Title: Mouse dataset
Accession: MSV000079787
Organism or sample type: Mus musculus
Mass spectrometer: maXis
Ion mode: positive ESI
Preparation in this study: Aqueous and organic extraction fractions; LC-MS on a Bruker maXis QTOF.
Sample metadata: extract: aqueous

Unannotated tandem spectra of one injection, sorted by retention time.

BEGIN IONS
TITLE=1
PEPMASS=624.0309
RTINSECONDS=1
289.941 1
331.953 2
351.959 1
393.970 4
413.975 2
415.972 2
455.985 2
475.992 3
477.989 6
540.004 13
541.007 2
558.015 4
622.029 100
624.033 3
END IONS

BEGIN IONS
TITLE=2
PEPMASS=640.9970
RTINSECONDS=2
228.920 28
238.921 30
246.999 42
248.983 45
269.007 28
271.943 40
284.826 29
313.926 28
337.196 32
338.809 32
338.996 34
339.330 36
358.891 35
445.904 29
455.983 44
460.858 30
484.867 30
497.503 34
518.004 34
542.838 28
561.995 28
563.867 29
568.428 34
569.102 31
583.963 30
602.023 100
622.018 34
623.052 29
END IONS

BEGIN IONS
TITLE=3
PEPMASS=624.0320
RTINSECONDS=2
269.936 1
289.943 1
331.952 2
351.959 1
393.968 3
413.975 2
415.970 2
455.985 3
475.992 4
477.988 4
540.005 12
541.005 1
558.014 4
622.029 100
624.034 3
END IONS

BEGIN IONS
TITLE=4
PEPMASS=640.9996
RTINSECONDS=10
288.990 17
296.950 17
329.182 18
342.103 17
349.974 18
354.004 16
365.017 18
367.814 19
373.950 17
385.085 18
427.925 18
434.318 16
455.987 24
458.937 16
460.350 22
462.295 21
472.899 18
474.809 17
504.891 17
551.815 18
582.006 18
602.019 100
603.005 23
608.228 18
616.151 18
617.965 17
622.023 18
640.998 18
END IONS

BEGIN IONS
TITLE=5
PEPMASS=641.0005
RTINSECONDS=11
158.979 57
189.947 64
225.927 50
241.998 50
256.972 46
258.999 70
272.009 52
330.360 53
333.017 44
344.895 46
344.943 61
358.352 56
360.389 50
362.944 57
384.858 48
405.256 59
432.097 55
437.338 47
456.885 47
483.190 58
485.436 47
500.905 46
542.041 57
557.994 55
582.034 45
583.040 46
602.022 100
622.020 65
END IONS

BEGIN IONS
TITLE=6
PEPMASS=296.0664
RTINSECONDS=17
59.901 9
98.066 10
103.909 9
104.108 100
105.107 16
120.965 10
132.075 9
133.067 10
136.050 9
148.006 28
151.024 9
163.111 10
164.926 15
165.057 16
165.092 16
166.102 9
169.068 11
170.030 13
178.033 11
178.089 11
184.078 26
194.106 10
231.033 10
236.991 30
238.996 20
239.118 14
245.167 10
296.069 10
END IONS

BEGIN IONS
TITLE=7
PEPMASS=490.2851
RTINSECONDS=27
101.072 20
102.053 19
117.059 16
129.101 100
130.102 16
136.070 26
148.065 26
155.080 25
173.094 16
184.073 30
197.162 37
213.086 27
214.191 16
224.177 16
226.153 16
227.106 17
230.113 18
231.100 40
244.101 20
249.106 21
258.108 26
259.107 16
264.036 29
298.125 16
310.129 19
370.690 17
488.298 25
490.282 74
END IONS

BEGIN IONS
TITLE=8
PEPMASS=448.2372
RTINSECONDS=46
120.079 21
129.102 69
130.090 15
155.080 16
157.096 44
159.112 100
169.094 14
173.129 16
176.123 16
186.083 18
187.107 27
188.104 18
197.129 22
199.073 15
199.113 14
203.137 19
215.140 14
217.080 18
226.119 44
227.116 18
228.097 23
229.122 20
244.125 16
274.117 14
274.143 16
325.185 16
330.210 14
444.218 20
END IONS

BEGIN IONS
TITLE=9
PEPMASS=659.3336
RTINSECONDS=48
126.091 100
184.073 26
189.086 29
214.152 26
217.076 21
228.130 25
242.141 22
246.109 21
285.155 95
286.166 21
299.095 26
299.170 23
303.147 32
341.182 22
356.191 27
391.187 29
437.210 27
438.196 35
455.229 38
473.235 58
499.249 20
508.248 22
516.271 36
526.255 42
527.259 22
544.275 86
657.376 22
659.340 43
END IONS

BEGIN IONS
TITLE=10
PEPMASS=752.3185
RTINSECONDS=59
120.081 55
132.075 26
177.079 24
205.095 38
243.111 43
256.088 24
258.108 27
279.141 62
281.120 26
298.098 35
315.124 34
355.130 41
362.200 23
367.124 28
372.152 22
390.173 60
432.196 25
442.165 24
456.202 28
491.226 24
502.174 24
503.197 26
516.193 44
519.214 67
531.213 28
548.230 31
645.251 37
752.319 100
END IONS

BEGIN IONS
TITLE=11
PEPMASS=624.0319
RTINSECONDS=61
289.942 1
331.953 1
393.969 3
413.974 2
415.971 2
455.986 2
475.990 3
477.989 5
540.004 10
541.004 2
558.015 4
622.028 100
624.031 3
END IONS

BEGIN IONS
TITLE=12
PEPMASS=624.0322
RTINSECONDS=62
269.936 1
289.942 1
331.952 2
393.967 3
395.966 1
413.974 2
415.970 2
455.988 2
475.993 3
477.987 5
540.005 12
541.008 2
558.016 4
622.028 100
624.029 2
END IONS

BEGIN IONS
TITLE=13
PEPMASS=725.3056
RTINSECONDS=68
120.080 32
177.088 21
187.140 17
198.088 43
205.095 27
216.097 24
230.117 22
231.094 41
256.097 21
270.105 31
288.110 21
301.111 18
327.136 27
334.129 18
345.150 35
346.145 42
363.168 21
364.149 20
414.181 23
456.179 20
464.215 22
474.201 23
484.018 18
492.213 21
600.252 18
618.250 18
636.258 17
725.304 100
END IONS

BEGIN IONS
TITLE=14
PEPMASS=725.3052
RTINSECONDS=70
120.077 34
170.096 30
198.083 42
205.094 44
216.097 22
217.101 20
262.120 20
289.128 22
301.142 24
302.113 22
317.158 24
319.131 23
327.129 24
335.174 33
345.150 56
356.093 22
363.155 27
366.159 24
373.143 23
456.186 20
474.202 54
492.207 22
522.209 20
543.214 21
618.246 20
622.024 25
636.262 30
725.305 100
END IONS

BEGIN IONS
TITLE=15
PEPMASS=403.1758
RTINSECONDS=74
102.057 21
110.070 50
112.087 22
115.961 29
120.087 20
127.086 19
129.104 21
132.104 17
155.079 32
156.081 20
166.082 21
167.092 20
173.092 100
173.127 16
183.079 15
185.129 18
197.106 30
201.087 20
203.107 21
203.140 38
225.096 54
267.137 15
336.127 21
379.172 15
386.184 23
388.223 15
393.964 21
395.969 15
END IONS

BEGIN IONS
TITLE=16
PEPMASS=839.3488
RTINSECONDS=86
132.075 20
169.059 20
186.087 19
207.112 17
235.115 26
243.106 45
297.109 18
305.976 14
345.137 16
349.152 24
355.116 26
363.143 20
366.181 18
390.173 18
454.155 18
459.189 14
473.191 16
477.203 18
491.198 17
579.259 15
587.253 15
589.217 21
605.251 31
606.247 31
635.287 16
663.286 15
750.314 19
839.349 100
END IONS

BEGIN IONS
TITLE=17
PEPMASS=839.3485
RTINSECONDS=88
186.084 25
207.112 39
243.108 22
279.138 16
298.104 21
345.148 20
346.158 28
366.176 22
414.181 20
415.160 24
432.188 28
441.172 17
442.159 20
449.219 17
459.198 22
464.102 17
474.184 21
477.205 26
479.238 16
491.212 29
571.211 21
588.237 19
605.260 26
606.257 23
663.271 16
750.285 28
836.374 17
839.349 100
END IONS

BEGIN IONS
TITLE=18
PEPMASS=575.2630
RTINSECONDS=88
101.074 17
172.107 22
183.074 42
185.093 19
195.075 23
199.882 17
200.101 100
213.087 16
217.083 28
227.070 19
243.133 26
247.121 20
260.144 15
270.147 20
274.140 31
315.162 18
331.145 16
343.166 15
344.142 17
356.108 24
373.182 20
407.089 15
428.142 15
431.729 15
468.205 21
479.679 16
557.230 20
565.191 15
END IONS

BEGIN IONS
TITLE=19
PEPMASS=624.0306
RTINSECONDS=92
125.990 1
331.952 2
351.959 1
393.970 4
413.978 2
415.969 2
455.988 2
475.992 3
477.989 4
540.005 12
541.005 2
558.016 4
622.029 100
624.034 2
END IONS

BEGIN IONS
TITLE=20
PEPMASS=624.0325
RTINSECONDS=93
291.935 1
331.953 2
351.959 2
393.969 3
413.974 2
415.970 2
455.986 3
457.983 1
475.992 4
477.989 6
540.005 15
541.005 2
558.015 4
622.029 100
624.030 2
END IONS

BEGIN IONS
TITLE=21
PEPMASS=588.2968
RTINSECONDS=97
101.070 12
120.082 13
129.065 13
130.051 15
147.106 13
171.119 11
173.091 100
174.090 15
200.143 11
201.088 11
228.132 17
229.105 13
240.092 11
241.092 13
260.125 21
272.158 15
275.132 11
303.136 14
311.178 24
329.147 11
329.187 14
353.182 17
363.167 17
372.189 13
380.196 20
398.198 43
400.207 15
416.210 16
END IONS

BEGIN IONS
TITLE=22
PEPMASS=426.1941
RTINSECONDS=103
91.053 12
110.070 100
128.987 11
135.086 12
137.078 12
156.078 28
163.068 13
164.122 17
165.054 12
165.090 11
166.082 13
182.986 12
189.097 13
192.081 11
198.127 17
199.104 12
226.109 11
238.042 12
244.163 14
249.097 27
251.098 15
267.105 17
269.111 12
269.152 27
277.090 15
295.102 33
310.150 19
352.663 13
END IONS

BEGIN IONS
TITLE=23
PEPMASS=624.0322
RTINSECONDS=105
289.941 1
331.953 3
351.958 2
393.967 2
413.976 2
415.972 2
455.986 3
475.990 4
477.989 5
478.988 1
540.005 12
541.008 2
558.013 4
622.028 100
624.029 3
END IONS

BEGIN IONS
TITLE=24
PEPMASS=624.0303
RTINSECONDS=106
289.942 1
331.952 1
351.960 2
393.968 3
413.977 2
415.970 2
455.984 2
475.992 3
477.987 4
540.004 12
541.004 1
558.016 4
622.028 100
624.030 3
END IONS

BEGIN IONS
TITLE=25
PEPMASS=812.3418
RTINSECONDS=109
207.112 18
235.110 18
270.110 20
304.132 21
327.136 26
328.130 19
345.143 21
387.155 19
450.210 20
456.184 18
464.204 23
471.187 30
472.181 21
542.210 18
560.221 23
561.236 44
562.225 32
578.242 31
579.235 33
581.257 20
618.241 17
622.020 23
631.286 19
636.267 20
705.297 19
723.306 25
794.320 25
812.339 100
END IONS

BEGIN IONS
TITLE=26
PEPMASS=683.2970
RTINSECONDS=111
131.084 6
159.076 7
198.082 13
216.095 8
235.110 6
242.142 6
253.113 5
259.143 7
269.128 6
275.139 5
329.151 6
342.145 8
356.154 8
361.132 5
397.168 6
421.142 6
429.805 5
455.986 5
477.987 6
482.197 13
500.211 9
525.218 7
540.007 14
622.027 100
623.033 15
624.776 5
665.281 9
683.291 14
END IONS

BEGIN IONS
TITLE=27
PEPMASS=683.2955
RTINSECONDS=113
166.083 10
172.074 6
198.086 6
204.089 7
216.106 6
228.098 6
232.089 6
241.129 7
253.116 8
259.131 6
287.131 7
292.121 7
356.150 7
373.204 6
374.167 6
397.182 7
400.193 6
413.176 6
430.688 6
431.183 6
445.224 6
500.196 6
518.205 13
540.008 12
558.017 6
622.028 100
623.019 17
683.292 8
END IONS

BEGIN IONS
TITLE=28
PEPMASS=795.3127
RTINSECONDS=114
102.052 16
175.121 16
227.098 30
242.156 17
284.120 51
301.150 18
320.121 42
321.126 16
325.114 25
342.125 19
343.119 22
351.185 16
371.160 29
384.878 18
413.937 17
417.154 17
421.110 17
424.019 18
438.234 17
442.197 20
476.197 46
477.198 20
486.184 17
546.213 18
591.214 17
690.253 19
777.301 18
795.311 100
END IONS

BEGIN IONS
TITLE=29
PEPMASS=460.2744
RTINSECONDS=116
101.070 18
110.067 19
127.089 16
129.067 36
136.073 54
147.076 14
152.104 20
157.091 27
159.081 19
169.095 23
169.132 20
173.086 20
173.126 40
185.161 20
187.139 15
196.144 33
197.127 46
201.122 41
206.112 14
214.154 100
215.162 16
224.139 27
225.120 21
281.103 17
283.133 35
337.177 16
355.735 15
444.677 14
END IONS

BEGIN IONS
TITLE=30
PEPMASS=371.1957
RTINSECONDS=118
110.069 62
115.084 14
120.082 26
141.065 23
155.116 13
156.076 100
158.093 18
166.061 13
169.059 15
173.090 14
183.076 14
187.141 29
188.141 15
196.107 15
197.103 14
215.136 14
225.107 14
228.098 16
231.096 13
240.098 20
255.143 13
306.993 13
313.947 13
318.154 14
321.163 17
331.953 14
342.172 23
352.165 14
END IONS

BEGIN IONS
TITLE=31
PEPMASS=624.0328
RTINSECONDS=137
331.954 2
351.958 1
393.969 4
413.975 2
415.970 2
455.987 3
475.992 3
477.989 4
540.005 13
541.009 2
558.016 5
622.029 100
624.030 3
END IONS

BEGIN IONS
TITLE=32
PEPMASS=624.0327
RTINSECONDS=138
289.943 1
331.952 1
393.970 3
413.974 2
415.970 1
455.990 3
457.982 1
475.993 2
477.990 5
540.005 10
541.005 2
558.016 4
622.029 100
624.033 2
END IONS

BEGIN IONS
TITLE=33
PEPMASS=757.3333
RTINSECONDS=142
147.073 19
148.074 20
157.058 18
175.069 19
185.087 24
199.109 23
236.112 29
240.104 19
244.089 25
244.129 35
253.120 22
286.133 22
295.103 17
304.121 24
313.145 43
331.145 19
335.101 19
382.169 20
417.060 19
442.192 20
469.199 33
487.212 41
556.230 32
592.250 19
703.296 17
721.308 23
739.295 21
757.341 100
END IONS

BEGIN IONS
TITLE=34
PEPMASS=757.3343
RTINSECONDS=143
129.105 50
145.060 22
175.067 33
213.082 27
214.088 26
226.080 30
226.123 39
230.115 22
244.090 46
244.132 24
253.117 50
304.125 23
313.150 25
326.168 26
355.166 62
365.138 22
370.131 22
372.182 36
382.171 32
383.164 39
400.176 33
452.181 25
454.235 26
456.250 22
469.198 32
488.206 25
721.302 30
757.337 100
END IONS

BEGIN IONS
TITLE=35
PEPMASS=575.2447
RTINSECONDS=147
110.072 28
129.100 13
133.058 13
136.076 41
141.061 14
142.083 19
155.082 12
156.076 100
171.077 13
193.099 12
199.109 26
201.124 18
212.095 13
215.140 13
226.117 18
227.173 17
251.104 18
257.116 12
297.104 12
302.114 23
319.138 33
333.149 13
341.178 13
372.160 16
434.171 13
435.162 14
573.291 17
575.243 24
END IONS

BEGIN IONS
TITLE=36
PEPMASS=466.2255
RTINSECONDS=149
102.056 20
110.073 18
112.088 22
120.079 19
152.082 23
156.073 25
159.071 21
173.129 19
185.090 29
187.105 29
197.102 17
226.118 18
227.099 16
240.129 19
250.118 49
278.103 19
296.121 41
340.089 17
341.165 18
349.186 47
350.184 20
352.191 17
395.187 100
396.198 20
401.157 20
438.163 18
449.246 20
466.227 61
END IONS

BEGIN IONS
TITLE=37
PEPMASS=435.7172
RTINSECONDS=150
110.071 85
112.087 32
115.085 28
120.078 40
129.102 73
130.087 55
147.110 55
156.076 46
173.125 41
187.068 33
187.107 30
200.118 28
211.155 37
214.121 35
225.120 36
238.128 36
240.135 46
253.164 100
258.147 46
269.161 35
302.139 30
350.177 28
371.239 27
382.208 29
384.184 27
399.231 89
400.234 42
428.730 29
END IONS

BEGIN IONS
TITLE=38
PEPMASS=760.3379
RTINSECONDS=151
129.102 41
171.114 12
185.092 23
186.093 17
187.072 13
196.059 20
212.137 15
213.086 100
214.088 11
230.149 22
244.088 11
249.106 12
256.128 11
291.142 16
326.170 23
327.165 13
343.193 15
344.212 13
347.115 11
377.202 21
454.223 28
478.253 12
479.251 11
568.269 16
736.338 16
751.823 15
757.335 16
760.338 48
END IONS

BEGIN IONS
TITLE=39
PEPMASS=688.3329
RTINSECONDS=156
110.070 9
136.061 8
169.113 7
185.089 7
199.111 7
212.098 9
217.136 7
240.107 7
245.076 9
261.124 10
276.137 6
297.119 8
309.198 7
311.160 7
433.137 7
483.204 8
490.100 7
500.257 7
520.755 6
535.182 7
542.241 7
542.741 6
607.723 7
615.544 8
622.019 7
625.345 6
670.314 6
688.336 100
END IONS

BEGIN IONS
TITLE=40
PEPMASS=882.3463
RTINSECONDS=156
199.106 13
227.101 26
235.104 16
244.135 13
284.124 20
292.130 11
344.155 9
371.161 13
407.155 20
414.151 8
456.179 12
458.183 19
476.016 7
476.196 100
477.202 31
486.187 9
504.205 11
543.198 11
591.230 15
633.251 22
690.274 9
691.286 9
759.281 8
760.304 8
777.300 25
778.305 12
864.336 9
882.342 95
END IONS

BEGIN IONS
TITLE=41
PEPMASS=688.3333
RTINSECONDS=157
155.077 6
157.132 8
175.120 9
189.161 7
197.042 6
200.135 9
218.149 24
229.081 10
245.076 28
266.115 7
300.121 7
302.124 7
323.163 7
331.233 6
339.142 7
358.122 31
412.169 7
428.177 7
503.263 7
506.229 9
551.811 6
575.308 6
602.030 7
624.335 7
670.308 7
686.331 6
686.365 6
688.335 100
END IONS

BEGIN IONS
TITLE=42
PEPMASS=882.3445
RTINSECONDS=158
199.106 9
207.111 15
227.101 20
235.107 7
284.124 16
292.129 7
320.120 7
353.145 7
371.156 11
399.153 5
407.155 23
440.172 7
458.187 14
459.191 8
476.196 98
477.198 29
478.204 7
504.202 7
543.203 7
591.222 9
633.246 17
634.244 6
648.248 10
690.266 11
777.301 20
778.307 13
864.331 6
882.344 100
END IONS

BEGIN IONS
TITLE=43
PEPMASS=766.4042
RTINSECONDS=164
101.074 3
169.096 3
185.131 3
213.089 3
249.103 3
284.146 4
290.162 8
369.174 4
377.124 3
454.249 4
456.238 3
557.258 6
584.343 3
624.334 3
629.286 3
649.341 3
649.373 5
677.364 3
694.355 3
695.358 11
696.363 4
748.380 7
749.379 3
749.389 6
750.392 4
752.397 3
764.409 3
766.402 100
END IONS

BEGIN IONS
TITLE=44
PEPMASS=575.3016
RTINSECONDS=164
129.102 21
130.087 9
147.112 15
157.061 9
171.074 10
185.164 100
186.167 16
187.106 17
189.085 28
213.158 32
216.130 9
217.082 33
234.143 21
262.103 9
272.084 9
290.098 29
302.132 12
333.212 21
373.134 12
389.165 10
390.165 8
401.126 9
433.281 10
470.148 8
488.163 18
489.157 13
506.168 25
547.303 9
END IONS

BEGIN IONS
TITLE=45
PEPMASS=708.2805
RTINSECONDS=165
129.069 6
155.081 6
156.074 6
173.054 7
187.071 6
199.109 9
205.081 12
207.114 33
213.085 8
227.063 6
227.101 21
235.104 20
258.102 7
260.092 6
282.101 7
284.127 10
302.133 100
303.132 23
304.141 9
361.145 6
366.106 6
382.119 7
407.155 12
474.174 9
571.296 8
617.250 6
706.333 6
708.280 25
END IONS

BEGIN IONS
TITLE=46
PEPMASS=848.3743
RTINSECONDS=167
129.099 2
138.054 2
159.115 2
347.206 2
358.221 2
361.172 2
372.155 2
378.142 2
383.170 2
401.164 2
426.242 2
515.223 2
579.221 2
590.289 3
591.290 3
619.228 2
629.301 2
634.280 2
648.245 2
684.378 2
747.411 2
777.331 4
790.363 2
799.054 2
830.346 4
846.397 3
846.460 2
848.371 100
END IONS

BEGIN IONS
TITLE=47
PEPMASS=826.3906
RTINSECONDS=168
130.051 5
141.104 9
169.096 20
187.107 30
188.111 5
212.137 6
217.076 5
240.132 54
241.079 12
241.138 11
242.081 6
258.145 17
259.091 30
302.137 9
311.171 5
330.128 100
331.129 16
332.137 5
382.210 6
401.164 75
402.171 22
426.232 48
427.231 12
498.216 6
569.260 21
570.249 10
640.291 21
641.294 7
END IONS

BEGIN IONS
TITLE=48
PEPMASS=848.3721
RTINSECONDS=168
155.084 2
169.092 2
187.106 2
278.175 2
331.119 2
377.149 2
401.163 2
441.155 2
448.221 2
554.203 2
565.230 2
590.291 6
591.289 3
592.769 2
622.295 2
635.295 2
650.297 2
658.342 2
681.257 2
758.345 2
777.332 2
778.338 3
788.216 2
796.271 2
830.345 2
831.372 2
836.454 2
848.372 100
END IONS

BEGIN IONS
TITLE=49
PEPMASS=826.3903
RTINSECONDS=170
130.045 6
141.103 7
169.097 17
169.126 8
187.108 37
212.139 11
240.135 43
241.080 21
258.142 17
259.092 29
259.147 7
260.098 8
311.164 17
329.187 6
330.129 100
331.135 21
401.164 75
402.171 16
403.178 8
426.230 63
451.651 9
454.222 7
497.254 7
498.215 11
569.254 18
625.743 8
640.292 26
824.344 8
END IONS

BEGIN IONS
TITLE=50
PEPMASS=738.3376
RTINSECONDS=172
120.083 42
129.103 22
141.099 32
169.096 85
213.158 30
240.134 89
241.081 50
259.089 25
273.116 26
275.203 34
283.175 28
314.134 21
330.143 34
332.150 34
335.164 24
337.183 23
342.128 100
343.129 22
376.182 22
413.165 36
428.229 32
479.263 34
516.241 36
517.221 23
599.433 23
604.255 23
682.920 24
738.338 61
END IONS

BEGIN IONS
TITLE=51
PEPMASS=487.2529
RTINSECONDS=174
102.053 65
110.069 44
116.072 34
120.081 69
129.103 82
136.074 69
146.062 54
155.080 41
167.081 37
171.109 54
173.092 36
174.058 48
175.122 35
187.103 46
187.141 45
195.080 35
199.109 34
201.120 41
211.146 32
217.078 33
227.105 40
240.134 100
241.137 34
257.127 34
272.171 35
275.206 72
303.099 58
355.199 38
END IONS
